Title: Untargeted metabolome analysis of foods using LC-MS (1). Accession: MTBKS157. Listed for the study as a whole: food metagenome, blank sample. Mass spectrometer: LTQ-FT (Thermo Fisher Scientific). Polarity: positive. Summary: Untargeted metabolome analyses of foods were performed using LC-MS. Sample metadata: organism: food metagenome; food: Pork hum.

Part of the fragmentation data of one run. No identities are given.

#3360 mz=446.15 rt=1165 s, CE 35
masses: [135.05,151.96,283.73,330.10,339.25,353.28,354.86,396.15,400.06,427.32,433.85,438.08]
heights: [6,100,3,4,3,2,3,3,7,4,3,4]

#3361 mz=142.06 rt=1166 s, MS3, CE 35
masses: [69.90,94.38,112.33,113.86]
heights: [69,5,4,100]

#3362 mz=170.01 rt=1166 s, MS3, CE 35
masses: [123.80,142.00,151.93]
heights: [16,100,16]

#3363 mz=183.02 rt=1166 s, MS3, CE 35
masses: [128.83,146.72,164.93]
heights: [48,100,52]

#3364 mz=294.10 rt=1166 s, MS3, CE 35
masses: [130.21,146.76,165.05,248.06,264.26,276.14]
heights: [7,21,7,7,7,100]

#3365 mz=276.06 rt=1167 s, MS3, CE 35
masses: [119.11,146.92,248.12]
heights: [3,100,11]

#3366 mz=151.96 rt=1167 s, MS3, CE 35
masses: [128.05,135.14]
heights: [37,100]

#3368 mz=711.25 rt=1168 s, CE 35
masses: [344.01,348.31,367.21,457.79,530.96,570.04,612.87,692.32,693.28]
heights: [3,3,100,4,3,2,2,8,5]

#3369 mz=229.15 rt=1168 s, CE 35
masses: [69.85,113.60,123.94,126.00,141.99,170.03,210.91,212.32]
heights: [8,4,9,3,100,14,3,5]

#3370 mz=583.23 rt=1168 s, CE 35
masses: [203.92,222.21,239.12,248.06,255.13,419.08,426.94,481.12,554.66,565.31]
heights: [2,4,100,3,2,3,8,7,3,2]

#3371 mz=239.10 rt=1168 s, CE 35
masses: [135.95,221.98,230.15]
heights: [78,100,2]

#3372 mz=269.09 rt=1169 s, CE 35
masses: [137.01,251.23,260.65]
heights: [100,5,3]

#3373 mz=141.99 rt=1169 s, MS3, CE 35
masses: [69.92,114.00]
heights: [23,100]

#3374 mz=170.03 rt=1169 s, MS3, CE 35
masses: [74.66,123.87,141.93]
heights: [7,24,100]

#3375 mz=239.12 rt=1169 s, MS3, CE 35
masses: [61.74,136.01,221.99]
heights: [2,100,71]

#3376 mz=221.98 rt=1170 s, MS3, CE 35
masses: [87.90,120.95,146.99,148.18,176.00,179.95,194.06,203.94]
heights: [2,2,39,4,100,17,14,27]

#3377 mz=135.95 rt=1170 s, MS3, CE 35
masses: [90.87,118.90]
heights: [6,100]

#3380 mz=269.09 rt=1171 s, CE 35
masses: [136.94]
heights: [100]

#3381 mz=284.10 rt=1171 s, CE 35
masses: [152.02]
heights: [100]

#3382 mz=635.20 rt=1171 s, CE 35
masses: [367.30]
heights: [100]

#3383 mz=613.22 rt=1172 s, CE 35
masses: [268.89,349.98,422.34,444.29,497.52,537.48,605.06]
heights: [61,18,24,51,70,16,100]

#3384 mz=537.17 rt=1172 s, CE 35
masses: [268.91,401.08,404.61]
heights: [100,4,3]

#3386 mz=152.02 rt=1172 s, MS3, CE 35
masses: [134.95]
heights: [100]

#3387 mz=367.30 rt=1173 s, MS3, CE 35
masses: [95.38,138.74,205.02]
heights: [5,2,100]

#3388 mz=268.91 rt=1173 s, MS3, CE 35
masses: [136.97]
heights: [100]

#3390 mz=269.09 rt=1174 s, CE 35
masses: [136.96]
heights: [100]

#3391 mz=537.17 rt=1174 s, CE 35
masses: [268.96,401.17,404.80]
heights: [100,4,3]

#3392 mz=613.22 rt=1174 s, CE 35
masses: [236.35,268.82,367.11,379.40,410.17,446.54,479.40,484.17,522.88,550.29,576.28,588.02]
heights: [8,100,12,8,3,7,9,86,5,6,10,62]

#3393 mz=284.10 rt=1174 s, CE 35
masses: [151.96]
heights: [100]

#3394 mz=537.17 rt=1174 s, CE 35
masses: [268.89,270.00,402.05,498.98,520.32,523.77]
heights: [100,82,7,3,3,3]

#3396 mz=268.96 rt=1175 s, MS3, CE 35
masses: [137.03,147.67]
heights: [100,4]

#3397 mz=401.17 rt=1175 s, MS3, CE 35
masses: [124.46,136.99,268.91]
heights: [56,48,100]

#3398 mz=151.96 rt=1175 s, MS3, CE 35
masses: [109.02,109.86,134.00,134.98]
heights: [15,21,3,100]

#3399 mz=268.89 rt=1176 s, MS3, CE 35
masses: [137.05]
heights: [100]

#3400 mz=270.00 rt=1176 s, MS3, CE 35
masses: [136.87,137.93,155.13]
heights: [51,100,39]

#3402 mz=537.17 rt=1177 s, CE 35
masses: [268.96,401.00,404.86]
heights: [100,3,2]

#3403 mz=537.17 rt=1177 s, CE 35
masses: [268.94,269.99,400.85,405.93,498.88,512.74]
heights: [100,43,4,2,2,3]

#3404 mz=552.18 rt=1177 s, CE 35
masses: [283.95]
heights: [100]

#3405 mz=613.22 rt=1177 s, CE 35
masses: [226.14,269.02,345.41,355.14,484.35,495.05,499.53,518.97,555.85,577.11,594.45,595.27]
heights: [2,100,3,3,8,3,4,5,2,4,8,3]

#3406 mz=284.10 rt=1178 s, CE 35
masses: [152.05]
heights: [100]

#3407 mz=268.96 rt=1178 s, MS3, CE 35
masses: [137.05]
heights: [100]

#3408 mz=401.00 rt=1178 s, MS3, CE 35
masses: [230.75,269.09,319.87]
heights: [18,100,11]

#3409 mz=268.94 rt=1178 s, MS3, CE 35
masses: [136.98,137.63]
heights: [100,5]

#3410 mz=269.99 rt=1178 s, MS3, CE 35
masses: [137.05,137.91,173.04]
heights: [81,100,63]

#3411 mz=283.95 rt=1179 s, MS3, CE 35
masses: [151.92]
heights: [100]

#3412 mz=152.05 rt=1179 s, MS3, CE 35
masses: [103.48,109.91,135.00]
heights: [4,16,100]

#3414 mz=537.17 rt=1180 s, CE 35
masses: [268.95,269.94,401.01,401.95]
heights: [100,39,6,3]

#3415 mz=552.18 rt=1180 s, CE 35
masses: [284.04]
heights: [100]

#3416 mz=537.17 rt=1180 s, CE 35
masses: [268.94,269.98,271.01,285.26,384.32,401.72,403.14,406.67,407.31,426.85,494.48,503.25,522.32]
heights: [65,100,78,3,5,8,15,3,3,5,6,4,2]

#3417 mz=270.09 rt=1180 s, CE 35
masses: [137.01,138.04,154.94,173.09,227.10,228.02]
heights: [83,100,13,10,4,9]

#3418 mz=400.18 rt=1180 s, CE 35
masses: [132.14,137.08,199.08,237.03,239.39,244.12,263.14,268.98,283.16,357.39,359.11,382.19,383.32,390.84]
heights: [50,17,22,15,12,27,27,16,34,17,23,25,100,31]

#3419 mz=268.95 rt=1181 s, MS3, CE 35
masses: [136.93,145.26]
heights: [100,6]

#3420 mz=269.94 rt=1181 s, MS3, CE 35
masses: [137.05,137.94,227.35]
heights: [32,100,27]

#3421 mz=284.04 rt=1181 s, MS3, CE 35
masses: [151.99]
heights: [100]

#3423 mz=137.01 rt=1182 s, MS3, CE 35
masses: [109.83]
heights: [100]

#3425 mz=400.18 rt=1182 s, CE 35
masses: [131.98,147.20,199.12,268.33,269.03,285.34,298.16,311.52,345.26,355.39,357.13,373.25,382.32,383.52]
heights: [100,4,4,10,59,4,3,2,4,3,6,5,11,18]

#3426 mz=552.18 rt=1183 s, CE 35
masses: [269.05,284.01]
heights: [2,100]

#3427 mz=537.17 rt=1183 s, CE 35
masses: [268.96,269.99,271.06,403.16,406.96,525.80]
heights: [100,64,87,15,6,13]

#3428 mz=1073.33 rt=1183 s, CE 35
masses: [683.90]
heights: [100]

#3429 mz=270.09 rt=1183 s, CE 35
masses: [136.91,138.00,154.95]
heights: [99,100,8]
